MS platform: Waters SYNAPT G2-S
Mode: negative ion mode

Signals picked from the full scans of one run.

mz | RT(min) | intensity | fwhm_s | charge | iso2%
452.877 | 4.31 | 2.7e2 | 5 | - | -
507.807 | 4.31 | 2.4e2 | 38 | - | -
211.059 | 4.33 | 6.4e2 | 6 | - | -
143.071 | 4.33 | 5.9e2 | 5 | - | -
166.910 | 4.33 | 5.6e2 | 50 | - | -
200.881 | 4.33 | 3.0e2 | 151 | - | -
228.892 | 4.33 | 2.9e2 | 18 | - | -
546.835 | 4.33 | 2.7e2 | 22 | - | -
542.819 | 4.33 | 2.5e2 | 28 | - | -
519.869 | 4.35 | 4.5e2 | 13 | - | -
630.883 | 4.35 | 3.2e2 | 36 | - | -
682.839 | 4.35 | 2.7e2 | 7 | - | -
134.007 | 4.36 | 9.8e2 | 8 | - | -
281.951 | 4.36 | 8.4e2 | 7 | - | -
176.929 | 4.36 | 4.8e2 | 16 | - | -
150.001 | 4.36 | 4.0e2 | 9 | - | -
160.977 | 4.36 | 3.5e2 | 45 | - | -
544.826 | 4.36 | 2.7e2 | 38 | - | -
214.965 | 4.38 | 1.4e3 | 8 | - | -
790.812 | 4.38 | 3.7e2 | 6 | - | -
354.924 | 4.38 | 3.0e2 | 16 | - | -
728.850 | 4.40 | 3.7e2 | 8 | - | -
476.837 | 4.40 | 3.3e2 | 14 | - | -
626.872 | 4.40 | 3.2e2 | 45 | - | -
682.806 | 4.43 | 3.0e2 | 33 | - | -
596.813 | 4.43 | 2.7e2 | 28 | - | -
566.809 | 4.43 | 2.6e2 | 49 | - | -
324.863 | 4.43 | 2.4e2 | 13 | - | -
186.990 | 4.44 | 5.8e2 | 10 | - | -
254.907 | 4.44 | 3.6e2 | 16 | - | -
322.895 | 4.44 | 3.6e2 | 12 | - | -
678.798 | 4.44 | 3.2e2 | 11 | - | -
624.840 | 4.44 | 2.8e2 | 19 | - | -
598.853 | 4.44 | 2.5e2 | 25 | - | -
724.814 | 4.44 | 2.4e2 | 11 | - | -
249.035 | 4.46 | 1.1e3 | 7 | - | -
306.936 | 4.46 | 3.6e2 | 16 | - | -
620.858 | 4.46 | 2.8e2 | 9 | - | -
864.818 | 4.46 | 2.7e2 | 22 | - | -
386.939 | 4.46 | 2.6e2 | 23 | - | -
159.067 | 4.48 | 1.1e3 | 5 | - | -
262.927 | 4.48 | 5.9e2 | 9 | - | -
317.023 | 4.48 | 5.7e2 | 4 | - | -
792.857 | 4.48 | 3.7e2 | 20 | - | -
680.798 | 4.48 | 3.5e2 | 41 | - | -
858.805 | 4.48 | 3.3e2 | 33 | - | -
221.082 | 4.48 | 2.5e2 | 9 | - | -
440.888 | 4.50 | 6.2e2 | 76 | - | -
452.879 | 4.50 | 3.0e2 | 14 | - | -
242.872 | 4.50 | 2.8e2 | 38 | - | -
206.898 | 4.51 | 4.9e2 | 34 | - | -
564.877 | 4.51 | 2.5e2 | 6 | - | -
738.796 | 4.51 | 2.5e2 | 11 | - | -
654.843 | 4.53 | 1.0e3 | 89 | - | -
716.811 | 4.53 | 4.4e2 | 13 | - | -
167.918 | 4.53 | 2.6e2 | 13 | - | -
744.814 | 4.53 | 2.6e2 | 17 | - | -
602.855 | 4.56 | 4.9e2 | 10 | - | -
216.944 | 4.56 | 4.3e2 | 25 | - | -
160.923 | 4.56 | 4.0e2 | 23 | - | -
210.905 | 4.56 | 3.5e2 | 46 | - | -
610.805 | 4.56 | 3.2e2 | 32 | - | -
460.837 | 4.56 | 2.6e2 | 38 | - | -
234.931 | 4.56 | 2.5e2 | 9 | - | -
258.917 | 4.56 | 2.5e2 | 12 | - | -
322.904 | 4.58 | 4.3e2 | 9 | - | -
244.884 | 4.58 | 3.8e2 | 14 | - | -
226.936 | 4.58 | 2.9e2 | 10 | - | -
446.869 | 4.58 | 2.5e2 | 9 | - | -
564.872 | 4.58 | 2.5e2 | 26 | - | -
434.905 | 4.58 | 2.4e2 | 11 | - | -
178.933 | 4.61 | 9.3e2 | 243 | - | -
239.903 | 4.61 | 5.6e2 | 20 | - | -
556.858 | 4.61 | 3.2e2 | 23 | - | -
776.789 | 4.61 | 2.8e2 | 24 | - | -
616.822 | 4.61 | 2.6e2 | 26 | - | -
284.931 | 4.63 | 6.3e2 | 26 | - | -
394.889 | 4.63 | 4.1e2 | 42 | - | -
238.870 | 4.63 | 3.1e2 | 24 | - | -
528.824 | 4.63 | 3.1e2 | 11 | - | -
672.854 | 4.63 | 2.7e2 | 14 | - | -
732.813 | 4.63 | 2.5e2 | 9 | - | -
520.869 | 4.63 | 2.5e2 | 11 | - | -
292.893 | 4.63 | 2.4e2 | 6 | - | -
416.894 | 4.64 | 3.8e2 | 11 | - | -
308.916 | 4.64 | 3.7e2 | 28 | - | -
666.837 | 4.64 | 3.1e2 | 16 | - | -
232.935 | 4.64 | 2.9e2 | 10 | - | -
344.935 | 4.64 | 2.9e2 | 13 | - | -
462.877 | 4.64 | 2.7e2 | 18 | - | -
212.979 | 4.66 | 4.5e2 | 30 | - | -
476.836 | 4.66 | 3.3e2 | 10 | - | -
812.800 | 4.66 | 2.8e2 | 31 | - | -
676.788 | 4.66 | 2.5e2 | 16 | - | -
308.890 | 4.68 | 4.8e2 | 23 | - | -
754.801 | 4.68 | 3.9e2 | 38 | - | -
99.926 | 4.68 | 3.1e2 | 50 | - | -
86.986 | 4.68 | 2.7e2 | 29 | - | -
228.893 | 4.68 | 2.4e2 | 14 | - | -
162.893 | 4.70 | 4.2e2 | 28 | - | -
211.059 | 4.70 | 2.7e2 | 6 | - | -
434.921 | 4.71 | 5.0e2 | 12 | - | -
360.973 | 4.71 | 3.9e2 | 19 | - | -
702.784 | 4.71 | 2.6e2 | 23 | - | -
650.866 | 4.73 | 7.1e2 | 86 | - | -
392.885 | 4.73 | 6.6e2 | 35 | - | -
612.813 | 4.73 | 4.7e2 | 13 | - | -
244.887 | 4.73 | 3.8e2 | 51 | - | -
624.839 | 4.73 | 3.6e2 | 6 | - | -
162.956 | 4.73 | 3.5e2 | 115 | - | -
237.872 | 4.73 | 3.1e2 | 13 | - | -
256.954 | 4.73 | 2.8e2 | 44 | - | -
354.924 | 4.75 | 3.4e2 | 15 | - | -
435.856 | 4.75 | 3.0e2 | 11 | - | -
254.905 | 4.75 | 3.0e2 | 22 | - | -
592.873 | 4.76 | 8.8e2 | 54 | - | -
280.966 | 4.76 | 6.0e2 | 27 | - | -
526.867 | 4.76 | 2.9e2 | 17 | - | -
838.754 | 4.76 | 2.8e2 | 23 | - | -
806.783 | 4.76 | 2.6e2 | 25 | - | -
368.889 | 4.79 | 3.3e2 | 9 | - | -
682.804 | 4.79 | 3.2e2 | 12 | - | -
468.896 | 4.79 | 3.1e2 | 55 | - | -
508.875 | 4.81 | 5.4e2 | 21 | - | -
222.961 | 4.81 | 5.2e2 | 37 | - | -
102.957 | 4.83 | 6.5e2 | 98 | - | -
374.906 | 4.83 | 4.6e2 | 37 | - | -
390.892 | 4.83 | 3.2e2 | 18 | - | -
670.813 | 4.83 | 3.2e2 | 28 | - | -
610.800 | 4.83 | 3.0e2 | 18 | - | -
587.858 | 4.83 | 2.9e2 | 35 | - | -
159.894 | 4.83 | 2.7e2 | 15 | - | -
166.911 | 4.84 | 5.3e2 | 42 | - | -
117.929 | 4.84 | 3.3e2 | 14 | - | -
211.908 | 4.84 | 2.6e2 | 14 | - | -
134.959 | 4.84 | 2.5e2 | 37 | - | -
394.889 | 4.86 | 5.6e2 | 9 | - | -
376.906 | 4.86 | 4.6e2 | 21 | - | -
407.849 | 4.86 | 4.6e2 | 13 | - | -
376.879 | 4.86 | 4.0e2 | 47 | - | -
276.948 | 4.86 | 3.4e2 | 73 | - | -
358.938 | 4.86 | 2.9e2 | 10 | - | -
716.813 | 4.86 | 2.8e2 | 23 | - | -
232.938 | 4.86 | 2.6e2 | 31 | - | -
520.866 | 4.86 | 2.6e2 | 28 | - | -
676.822 | 4.86 | 2.5e2 | 7 | - | -
550.839 | 4.88 | 5.1e2 | 11 | - | -
218.982 | 4.88 | 4.8e2 | 4 | - | -
326.903 | 4.88 | 3.9e2 | 27 | - | -
786.839 | 4.88 | 2.8e2 | 32 | - | -
822.791 | 4.88 | 2.6e2 | 11 | - | -
344.874 | 4.90 | 3.8e2 | 11 | - | -
228.961 | 4.90 | 3.5e2 | 84 | - | -
556.879 | 4.90 | 3.2e2 | 20 | - | -
648.826 | 4.91 | 3.9e2 | 23 | - | -
626.873 | 4.91 | 3.3e2 | 18 | - | -
146.939 | 4.91 | 3.2e2 | 31 | - | -
544.827 | 4.91 | 2.8e2 | 8 | - | -
228.893 | 4.91 | 2.5e2 | 14 | - | -
392.851 | 4.91 | 2.5e2 | 11 | - | -
170.944 | 4.93 | 2.6e2 | 78 | - | -
322.899 | 4.95 | 3.7e2 | 8 | - | -
589.899 | 4.95 | 3.5e2 | 20 | - | -
692.834 | 4.95 | 3.4e2 | 37 | - | -
460.841 | 4.95 | 3.0e2 | 9 | - | -
167.919 | 4.95 | 2.7e2 | 19 | - | -
462.875 | 4.95 | 2.5e2 | 9 | - | -
676.789 | 4.95 | 2.4e2 | 11 | - | -
602.864 | 4.98 | 4.8e2 | 67 | - | -
544.825 | 4.99 | 3.3e2 | 31 | - | -
447.908 | 4.99 | 2.6e2 | 62 | - | -
634.800 | 4.99 | 2.6e2 | 7 | - | -
684.807 | 4.99 | 2.6e2 | 31 | - | -
588.862 | 4.99 | 2.5e2 | 8 | - | -
624.847 | 5.01 | 3.4e2 | 12 | - | -
320.885 | 5.01 | 2.7e2 | 23 | - | -
556.861 | 5.01 | 2.5e2 | 7 | - | -
746.781 | 5.01 | 2.5e2 | 14 | - | -
444.866 | 5.03 | 7.2e2 | 39 | - | -
644.845 | 5.03 | 3.7e2 | 13 | - | -
618.834 | 5.03 | 3.5e2 | 12 | - | -
612.813 | 5.03 | 3.2e2 | 10 | - | -
864.820 | 5.03 | 2.9e2 | 26 | - | -
340.872 | 5.03 | 2.5e2 | 12 | - | -
207.012 | 5.04 | 8.8e2 | 8 | - | -
272.882 | 5.04 | 4.4e2 | 141 | - | -
320.926 | 5.04 | 3.7e2 | 7 | - | -
226.966 | 5.04 | 3.3e2 | 20 | - | -
682.799 | 5.04 | 2.7e2 | 13 | - | -
344.935 | 5.06 | 3.4e2 | 25 | - | -
796.837 | 5.06 | 2.8e2 | 36 | - | -
694.861 | 5.06 | 2.5e2 | 31 | - | -
550.844 | 5.08 | 5.2e2 | 10 | - | -
502.910 | 5.08 | 3.3e2 | 13 | - | -
178.978 | 5.10 | 4.5e2 | 14 | - | -
790.815 | 5.10 | 3.9e2 | 35 | - | -
185.082 | 5.10 | 3.2e2 | 4 | - | -
160.893 | 5.10 | 2.8e2 | 42 | - | -
178.052 | 5.10 | 2.7e2 | 8 | - | -
234.923 | 5.10 | 2.6e2 | 9 | - | -
230.955 | 5.11 | 2.7e2 | 35 | - | -
528.825 | 5.11 | 2.5e2 | 22 | - | -
596.841 | 5.13 | 5.1e2 | 9 | - | -
260.932 | 5.13 | 4.3e2 | 131 | - | -
570.891 | 5.13 | 4.1e2 | 31 | - | -
322.893 | 5.13 | 2.8e2 | 18 | - | -
102.971 | 5.16 | 5.1e2 | 57 | - | -
528.854 | 5.16 | 4.6e2 | 11 | - | -
196.921 | 5.16 | 3.2e2 | 22 | - | -
512.874 | 5.16 | 2.8e2 | 14 | - | -
588.854 | 5.16 | 2.5e2 | 12 | - | -
322.904 | 5.18 | 4.8e2 | 12 | - | -
754.801 | 5.18 | 3.5e2 | 19 | - | -
320.924 | 5.19 | 3.5e2 | 29 | - | -
358.875 | 5.19 | 2.9e2 | 17 | - | -
507.808 | 5.19 | 2.8e2 | 19 | - | -
478.846 | 5.19 | 2.7e2 | 28 | - | -
150.916 | 5.21 | 6.6e2 | 153 | - | -
760.818 | 5.21 | 3.2e2 | 28 | - | -
148.957 | 5.21 | 3.0e2 | 46 | - | -
407.849 | 5.21 | 2.9e2 | 19 | - | -
257.035 | 5.21 | 2.8e2 | 7 | - | -
680.800 | 5.23 | 2.9e2 | 11 | - | -
143.072 | 5.23 | 2.8e2 | 6 | - | -
462.875 | 5.23 | 2.5e2 | 14 | - | -
444.863 | 5.24 | 5.5e2 | 7 | - | -
178.949 | 5.24 | 5.3e2 | 53 | - | -
182.955 | 5.24 | 5.1e2 | 30 | - | -
434.906 | 5.24 | 3.8e2 | 16 | - | -
790.823 | 5.24 | 3.2e2 | 10 | - | -
111.082 | 5.24 | 2.5e2 | 15 | - | -
498.826 | 5.26 | 3.5e2 | 28 | - | -
247.118 | 5.26 | 3.2e2 | 6 | - | -
444.894 | 5.26 | 2.4e2 | 26 | - | -
243.947 | 5.28 | 4.3e2 | 22 | - | -
250.965 | 5.28 | 3.7e2 | 77 | - | -
460.876 | 5.28 | 3.0e2 | 13 | - | -
317.880 | 5.28 | 2.7e2 | 6 | - | -
217.107 | 5.30 | 3.2e2 | 8 | - | -
670.849 | 5.30 | 3.1e2 | 9 | - | -
397.861 | 5.30 | 2.9e2 | 29 | - | -
159.894 | 5.30 | 2.6e2 | 40 | - | -
610.806 | 5.30 | 2.6e2 | 12 | - | -
630.886 | 5.30 | 2.5e2 | 13 | - | -
184.951 | 5.31 | 4.9e2 | 11 | - | -
880.783 | 5.31 | 2.7e2 | 7 | - | -
566.811 | 5.34 | 4.1e2 | 20 | - | -
519.871 | 5.34 | 3.6e2 | 30 | - | -
331.039 | 5.36 | 3.9e2 | 17 | - | -
670.814 | 5.36 | 3.7e2 | 35 | - | -
104.954 | 5.36 | 3.5e2 | 81 | - | -
274.886 | 5.38 | 7.8e2 | 23 | - | -
466.854 | 5.38 | 5.4e2 | 66 | - | -
148.900 | 5.38 | 4.5e2 | 6 | - | -
292.988 | 5.38 | 4.2e2 | 5 | - | -
160.977 | 5.38 | 4.0e2 | 7 | - | -
322.916 | 5.38 | 2.9e2 | 21 | - | -
190.928 | 5.39 | 4.1e2 | 21 | - | -
246.937 | 5.39 | 2.8e2 | 22 | - | -
99.926 | 5.39 | 2.8e2 | 25 | - | -
306.937 | 5.39 | 2.8e2 | 40 | - | -
428.961 | 5.39 | 2.8e2 | 16 | - | -
496.946 | 5.39 | 2.5e2 | 11 | - | -
394.889 | 5.41 | 4.4e2 | 29 | - | -
686.814 | 5.41 | 4.0e2 | 33 | - | -
648.827 | 5.41 | 3.4e2 | 28 | - | -
644.849 | 5.41 | 3.3e2 | 9 | - | -
602.857 | 5.41 | 2.9e2 | 9 | - | -
176.953 | 5.41 | 2.5e2 | 11 | - | -
157.087 | 5.43 | 9.4e2 | 15 | - | -
430.839 | 5.43 | 4.0e2 | 36 | - | -
226.877 | 5.43 | 3.3e2 | 126 | - | -
194.940 | 5.43 | 3.1e2 | 40 | - | -
225.075 | 5.44 | 7.0e2 | 12 | - | -
284.931 | 5.44 | 4.8e2 | 22 | - | -
331.035 | 5.44 | 3.8e2 | 4 | - | -
754.793 | 5.44 | 3.3e2 | 14 | - | -
502.895 | 5.44 | 3.1e2 | 7 | - | -
397.858 | 5.44 | 2.5e2 | 18 | - | -
400.907 | 5.44 | 2.5e2 | 12 | - | -
376.885 | 5.44 | 2.4e2 | 10 | - | -
360.914 | 5.46 | 9.8e2 | 9 | - | -
254.927 | 5.46 | 4.7e2 | 13 | - | -
254.907 | 5.46 | 4.0e2 | 44 | - | -
238.870 | 5.46 | 3.4e2 | 20 | - | -
447.909 | 5.46 | 2.8e2 | 12 | - | -
534.865 | 5.46 | 2.7e2 | 9 | - | -
522.913 | 5.46 | 2.6e2 | 36 | - | -
340.869 | 5.46 | 2.6e2 | 32 | - | -
812.797 | 5.48 | 2.8e2 | 18 | - | -
654.850 | 5.50 | 6.3e2 | 11 | - | -
488.893 | 5.50 | 3.5e2 | 64 | - | -
460.835 | 5.50 | 3.2e2 | 19 | - | -
556.861 | 5.50 | 2.9e2 | 18 | - | -
454.927 | 5.50 | 2.7e2 | 35 | - | -
323.221 | 5.50 | 2.7e2 | 35 | - | -
444.866 | 5.52 | 7.0e2 | 9 | - | -
440.888 | 5.52 | 6.6e2 | 64 | - | -
165.979 | 5.52 | 3.9e2 | 7 | - | -
176.929 | 5.52 | 3.7e2 | 104 | - | -
292.891 | 5.52 | 3.4e2 | 55 | - | -
556.879 | 5.52 | 3.0e2 | 17 | - | -
94.980 | 5.52 | 2.7e2 | 12 | - | -
229.941 | 5.54 | 1.5e3 | 7 | - | -
263.051 | 5.54 | 1.5e3 | 8 | - | -
331.039 | 5.54 | 9.0e2 | 6 | - | -
399.026 | 5.54 | 7.8e2 | 5 | - | -
111.082 | 5.54 | 6.3e2 | 8 | - | -
258.916 | 5.54 | 4.2e2 | 20 | - | -
244.889 | 5.54 | 3.9e2 | 19 | - | -
467.014 | 5.54 | 2.9e2 | 16 | - | -
460.997 | 5.54 | 2.9e2 | 9 | - | -
484.882 | 5.54 | 2.7e2 | 26 | - | -
224.938 | 5.56 | 1.6e3 | 328 | - | -
792.858 | 5.56 | 4.5e2 | 25 | - | -
154.960 | 5.56 | 3.1e2 | 13 | - | -
210.950 | 5.58 | 6.4e2 | 15 | - | -
528.859 | 5.58 | 6.3e2 | 13 | - | -
240.930 | 5.58 | 4.4e2 | 87 | - | -
476.840 | 5.58 | 3.2e2 | 54 | - | -
570.885 | 5.58 | 3.1e2 | 15 | - | -
132.928 | 5.58 | 2.8e2 | 17 | - | -
311.934 | 5.59 | 3.5e2 | 40 | - | -
534.841 | 5.61 | 5.5e2 | 46 | - | -
256.910 | 5.61 | 4.3e2 | 51 | - | -
214.914 | 5.61 | 3.5e2 | 79 | - | -
159.103 | 5.61 | 3.3e2 | 21 | - | -
256.956 | 5.61 | 2.9e2 | 27 | - | -
692.833 | 5.61 | 2.7e2 | 13 | - | -
292.986 | 5.63 | 4.5e2 | 17 | - | -
227.090 | 5.63 | 4.4e2 | 11 | - | -
324.897 | 5.63 | 4.0e2 | 13 | - | -
254.917 | 5.63 | 3.9e2 | 15 | - | -
626.872 | 5.63 | 3.8e2 | 11 | - | -
634.796 | 5.63 | 3.4e2 | 24 | - | -
320.886 | 5.63 | 2.6e2 | 14 | - | -
596.846 | 5.64 | 5.1e2 | 19 | - | -
118.966 | 5.66 | 4.5e2 | 6 | - | -
222.961 | 5.66 | 4.2e2 | 8 | - | -
179.029 | 5.66 | 2.9e2 | 28 | - | -
243.880 | 5.68 | 9.1e2 | 65 | - | -
612.813 | 5.68 | 2.7e2 | 37 | - | -
284.932 | 5.71 | 5.7e2 | 57 | - | -
322.895 | 5.71 | 4.6e2 | 14 | - | -
376.878 | 5.71 | 3.9e2 | 14 | - | -
244.882 | 5.71 | 3.6e2 | 15 | - | -
300.903 | 5.71 | 3.2e2 | 19 | - | -
596.808 | 5.71 | 2.5e2 | 11 | - | -
570.893 | 5.71 | 2.5e2 | 7 | - | -
452.882 | 5.71 | 2.4e2 | 9 | - | -
592.874 | 5.72 | 8.1e2 | 33 | - | -
420.905 | 5.72 | 5.3e2 | 32 | - | -
262.924 | 5.72 | 4.0e2 | 12 | - | -
550.846 | 5.72 | 3.0e2 | 18 | - | -
578.868 | 5.74 | 3.6e2 | 17 | - | -
738.798 | 5.74 | 3.6e2 | 12 | - | -
308.892 | 5.74 | 3.5e2 | 10 | - | -
498.826 | 5.74 | 2.5e2 | 50 | - | -
240.911 | 5.76 | 6.2e2 | 109 | - | -
330.880 | 5.76 | 6.1e2 | 56 | - | -
858.802 | 5.76 | 3.2e2 | 51 | - | -
468.894 | 5.76 | 3.2e2 | 36 | - | -
229.107 | 5.76 | 3.1e2 | 16 | - | -
268.868 | 5.78 | 4.2e2 | 37 | - | -
602.828 | 5.78 | 4.1e2 | 22 | - | -
646.853 | 5.78 | 3.5e2 | 9 | - | -
692.845 | 5.78 | 3.0e2 | 5 | - | -
240.933 | 5.79 | 3.5e2 | 12 | - | -
460.871 | 5.81 | 4.4e2 | 32 | - | -
146.938 | 5.81 | 4.0e2 | 8 | - | -
217.109 | 5.81 | 2.7e2 | 6 | - | -
136.936 | 5.81 | 2.6e2 | 21 | - | -
234.871 | 5.81 | 2.6e2 | 16 | - | -
154.947 | 5.83 | 1.2e3 | 344 | - | -
660.860 | 5.83 | 5.3e2 | 18 | - | -
664.833 | 5.83 | 3.8e2 | 51 | - | -
728.847 | 5.83 | 3.8e2 | 7 | - | -
281.251 | 5.83 | 3.7e2 | 10 | - | -
536.883 | 5.83 | 3.4e2 | 25 | - | -
376.904 | 5.83 | 3.1e2 | 28 | - | -
570.885 | 5.83 | 2.8e2 | 8 | - | -
352.919 | 5.84 | 6.1e2 | 40 | - | -
347.134 | 5.84 | 5.5e2 | 9 | - | -
369.116 | 5.84 | 4.5e2 | 9 | - | -
528.856 | 5.84 | 4.1e2 | 18 | - | -
368.889 | 5.84 | 3.6e2 | 48 | - | -
308.889 | 5.84 | 2.8e2 | 10 | - | -
317.880 | 5.84 | 2.6e2 | 30 | - | -
447.907 | 5.84 | 2.6e2 | 19 | - | -
207.069 | 5.84 | 2.4e2 | 8 | - | -
576.864 | 5.86 | 3.4e2 | 21 | - | -
230.956 | 5.86 | 3.2e2 | 31 | - | -
240.871 | 5.86 | 3.1e2 | 113 | - | -
156.895 | 5.86 | 2.5e2 | 11 | - | -
175.960 | 5.89 | 8.2e2 | 148 | - | -
285.171 | 5.91 | 2.5e2 | 6 | - | -
137.025 | 5.92 | 9.7e2 | 29 | - | -
482.854 | 5.92 | 2.8e2 | 11 | - | -
276.949 | 5.92 | 2.7e2 | 32 | - | -
546.834 | 5.94 | 2.8e2 | 26 | - | -
